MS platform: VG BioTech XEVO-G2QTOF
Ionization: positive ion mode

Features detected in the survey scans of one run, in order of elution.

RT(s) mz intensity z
384 158.000 3.9e2 -
384 544.209 3.1e2 -
384 565.198 5.5e2 -
385 153.127 4.6e2 -
385 566.221 4.2e2 -
385 171.139 3.0e2 -
385 528.294 5.8e2 -
385 566.204 3.1e2 -
385 188.957 3.3e2 -
386 139.987 4.7e2 -
386 128.950 3.3e2 -
386 674.225 4.7e2 1
387 184.986 3.9e2 -
387 529.184 7.3e2 -
388 565.202 6.8e2 -
388 169.977 3.7e2 -
388 425.302 5.8e2 -
388 443.320 6.2e2 -
388 465.222 3.6e2 -
388 128.953 3.5e2 -
388 692.382 3.3e2 -
388 691.367 8.2e2 -
388 553.248 3.5e2 -
389 130.010 3.0e2 -
389 530.189 4.8e2 -
389 530.198 5.0e2 -
389 407.294 6.1e2 1
389 443.309 4.4e2 -
389 425.305 8.5e2 1
389 710.380 6.9e2 -
389 691.376 6.5e2 -
389 111.522 3.1e2 -
389 110.020 5.9e2 -
389 425.313 4.7e2 -
390 186.954 3.1e2 -
390 709.369 5.8e2 -
390 153.127 4.7e2 -
391 589.220 5.3e2 -
392 90.506 3.8e2 -
392 565.212 3.9e2 -
393 184.986 5.5e2 -
393 153.129 3.8e2 -
393 130.967 3.8e2 -
393 171.137 3.3e2 -
394 111.518 3.1e2 -
395 169.975 3.9e2 -
396 158.003 3.5e2 -
396 304.573 4.5e2 -
396 169.976 4.2e2 -
396 153.129 3.5e2 -
396 325.590 8.1e2 1
397 1037.395 4.7e2 -
397 651.148 4.0e2 -
397 326.085 7.5e2 -
397 496.198 6.9e2 -
397 496.190 5.8e2 -
397 1039.392 5.0e2 -
397 565.144 3.3e2 -
397 589.211 4.4e2 -
397 544.220 4.2e2 1
397 1022.413 8.0e2 1
397 332.085 3.4e2 -
397 1058.839 3.2e2 -
397 316.103 5.3e2 -
397 568.216 4.6e2 1
397 465.187 3.6e2 -
397 1059.358 3.5e2 1
398 334.086 4.3e2 -
398 530.233 3.2e2 -
398 305.577 3.0e2 -
398 431.185 6.7e2 1
398 303.570 5.3e2 -
398 550.161 4.3e2 -
398 1074.314 3.9e2 -
398 450.197 8.1e2 -
398 304.576 7.9e2 -
398 556.254 6.6e2 -
398 1038.419 5.3e2 -
398 547.152 4.8e2 1
398 539.162 4.0e2 -
398 1019.374 3.9e2 1
398 334.088 3.8e2 -
398 1057.341 3.4e2 -
398 539.154 3.3e2 -
398 595.267 5.9e2 -
398 491.172 3.4e2 -
398 333.592 3.3e2 -
398 1022.371 7.6e2 -
398 1023.391 6.7e2 -
398 568.214 4.5e2 -
399 513.205 7.1e2 -
399 450.210 5.0e2 -
399 1039.424 3.6e2 1
399 556.260 3.4e2 1
399 544.224 5.7e2 -
399 304.572 5.5e2 -
399 111.521 3.7e2 -
399 1037.357 3.9e2 -
399 530.209 3.8e2 -
399 158.003 3.6e2 -
399 1037.399 3.9e2 -
399 332.082 4.9e2 2
400 544.213 5.4e2 -
400 513.196 3.3e2 -
400 1038.405 3.3e2 -
400 333.087 6.5e2 -
401 139.988 4.5e2 -
401 111.521 3.3e2 -
402 186.957 3.2e2 -
403 528.181 3.5e2 -
403 128.950 4.3e2 -
403 184.985 4.0e2 -
403 110.020 5.9e2 -
404 188.957 3.0e2 -
404 511.198 3.3e2 -
405 495.202 7.5e2 1
405 528.198 4.5e2 -
405 494.200 3.3e2 -
407 528.189 4.7e2 -
407 113.015 3.2e2 -
407 184.982 4.3e2 -
408 510.190 4.2e2 -
408 130.966 3.2e2 -
408 528.189 3.5e2 -
408 493.187 3.5e2 -
409 184.986 5.4e2 -
410 158.003 4.4e2 -
410 607.163 3.6e2 -
410 519.198 3.8e2 -
410 614.256 3.5e2 -
411 519.209 5.5e2 -
411 153.128 3.4e2 -
411 565.216 6.5e2 -
411 421.238 3.6e2 -
411 565.206 5.7e2 -
411 607.160 4.8e2 -
411 491.171 4.8e2 -
412 587.240 4.0e2 -
412 519.201 4.5e2 -
412 587.232 4.1e2 1
412 184.985 5.3e2 -
412 111.521 3.1e2 -
412 113.016 3.1e2 -
413 565.211 4.6e2 -
413 130.965 3.5e2 -
413 169.975 3.0e2 -
413 158.001 4.2e2 -
413 110.020 5.6e2 -
413 149.930 3.4e2 -
413 586.232 6.4e2 -
413 184.988 4.6e2 -
414 139.987 5.0e2 -
414 111.523 4.2e2 -
414 671.341 4.9e2 -
414 586.228 4.6e2 -
414 169.978 3.4e2 -
415 193.156 4.2e2 -
415 441.301 3.6e2 -
415 509.171 3.3e2 -
415 689.352 3.8e2 -
415 671.347 4.4e2 -
415 153.126 3.2e2 -
416 111.522 4.0e2 -
416 158.003 4.5e2 -
416 181.123 3.6e2 -
416 175.148 3.0e2 -
416 184.986 4.6e2 -
416 169.980 3.6e2 -
417 211.169 5.8e2 -
417 130.968 3.2e2 -
417 193.159 3.6e2 -
417 184.983 4.9e2 -
417 169.976 4.1e2 -
418 90.507 3.4e2 -
419 186.957 3.1e2 -
420 158.154 4.3e2 -
420 184.984 5.5e2 -
421 184.987 5.5e2 -
421 223.064 3.9e2 -
422 111.520 3.5e2 -
422 149.930 3.3e2 -
423 90.504 4.1e2 -
423 128.952 3.1e2 -
423 111.521 3.3e2 -
423 324.214 3.8e2 -
424 184.985 5.9e2 -
425 130.967 4.0e2 -
425 90.507 4.2e2 -
427 139.988 5.4e2 1
427 214.088 3.5e2 -
427 149.134 3.0e2 -
427 111.520 4.2e2 -
428 184.987 5.0e2 -
428 169.977 3.8e2 -
429 147.931 3.1e2 -
429 158.003 4.4e2 -
429 158.967 4.5e2 -
429 255.158 4.3e2 -
430 90.507 3.1e2 -
430 184.985 6.1e2 -
